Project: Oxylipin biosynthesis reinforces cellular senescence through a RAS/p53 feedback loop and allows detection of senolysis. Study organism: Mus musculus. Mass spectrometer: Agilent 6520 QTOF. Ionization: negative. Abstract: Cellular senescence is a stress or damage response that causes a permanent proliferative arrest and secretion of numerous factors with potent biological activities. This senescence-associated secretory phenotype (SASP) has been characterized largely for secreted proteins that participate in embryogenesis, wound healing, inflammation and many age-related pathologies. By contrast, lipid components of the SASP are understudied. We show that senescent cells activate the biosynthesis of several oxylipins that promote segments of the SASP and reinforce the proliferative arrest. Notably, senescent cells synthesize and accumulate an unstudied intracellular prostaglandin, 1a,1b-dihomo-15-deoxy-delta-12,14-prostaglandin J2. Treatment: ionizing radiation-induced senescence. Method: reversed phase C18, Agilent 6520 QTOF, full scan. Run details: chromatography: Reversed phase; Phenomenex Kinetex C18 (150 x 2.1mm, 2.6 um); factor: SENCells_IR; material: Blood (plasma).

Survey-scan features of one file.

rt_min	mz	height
23.77	157.085	1.9e3
23.77	111.079	1.5e3
23.77	133.052	1.2e3
23.77	185.078	1.1e3
23.79	321.175	1.5e3
23.79	657.395	9.1e2
23.80	171.066	1.5e3
23.80	109.029	9.3e2
23.82	171.101	1.9e3
23.82	179.106	1.2e3
23.82	715.505	8.9e2
23.82	439.331	8.8e2
23.82	190.945	8.7e2
23.82	474.307	8.0e2
23.84	737.500	1.3e3
23.84	853.538	1.3e3
23.84	539.372	1.2e3
23.84	378.310	1.2e3
23.84	405.316	1.0e3
23.84	812.542	9.7e2
23.84	969.621	9.0e2
23.84	351.245	8.5e2
23.84	954.568	7.9e2
23.85	155.071	2.2e3
23.85	157.050	1.5e3
23.87	1055.945	1.6e3
23.87	425.321	1.2e3
23.87	623.478	7.8e2
23.89	257.171	2.3e3
23.89	628.554	1.8e3
23.89	701.590	1.6e3
23.89	740.510	1.5e3
23.89	714.506	1.5e3
23.89	741.523	1.3e3
23.89	753.489	1.3e3
23.89	711.459	1.2e3
23.89	847.532	1.2e3
23.89	923.591	1.1e3
23.89	818.528	1.1e3
23.89	776.537	1.0e3
23.89	337.237	9.9e2
23.89	925.594	8.6e2
23.90	151.075	1.2e3
23.90	173.081	1.0e3
23.90	843.563	8.3e2
23.92	409.331	1.5e3
23.92	109.065	1.3e3
23.92	137.060	1.2e3
23.92	93.034	9.8e2
23.92	431.341	9.8e2
23.94	541.359	1.4e3
23.94	695.325	1.3e3
23.94	781.529	9.9e2
23.94	553.369	9.7e2
23.94	423.298	9.2e2
23.94	831.532	8.9e2
23.97	84.012	1.4e3
23.97	451.346	9.4e2
23.97	740.523	9.2e2
23.97	153.055	9.0e2
23.97	271.248	8.7e2
23.99	539.398	1.3e3
23.99	321.172	1.3e3
23.99	293.179	1.2e3
23.99	491.358	9.4e2
24.01	867.600	1.6e3
24.02	123.081	1.6e3
24.02	211.127	1.3e3
24.02	121.063	9.5e2
24.02	139.039	9.4e2
24.04	922.579	1.3e3
24.04	497.299	1.3e3
24.04	655.404	1.2e3
24.04	231.124	1.2e3
24.04	868.592	7.8e2
24.06	185.080	1.1e3
24.06	507.404	8.2e2
24.07	223.022	1.3e3
24.07	207.169	9.4e2
24.07	686.522	8.3e2
24.07	114.062	7.6e2
24.07	295.237	7.5e2
24.09	846.548	1.7e3
24.09	425.304	1.3e3
24.09	695.317	1.3e3
24.09	523.388	8.8e2
24.09	899.539	8.5e2
24.09	812.539	7.6e2
24.11	171.101	1.9e3
24.11	155.069	1.5e3
24.12	167.104	1.0e3
24.14	595.469	1.4e3
24.14	871.537	1.3e3
24.14	491.344	1.2e3
24.14	923.587	1.2e3
24.14	569.382	9.3e2
24.14	760.539	7.9e2
24.16	395.345	1.6e3
24.16	101.014	9.7e2
24.17	190.944	9.1e2
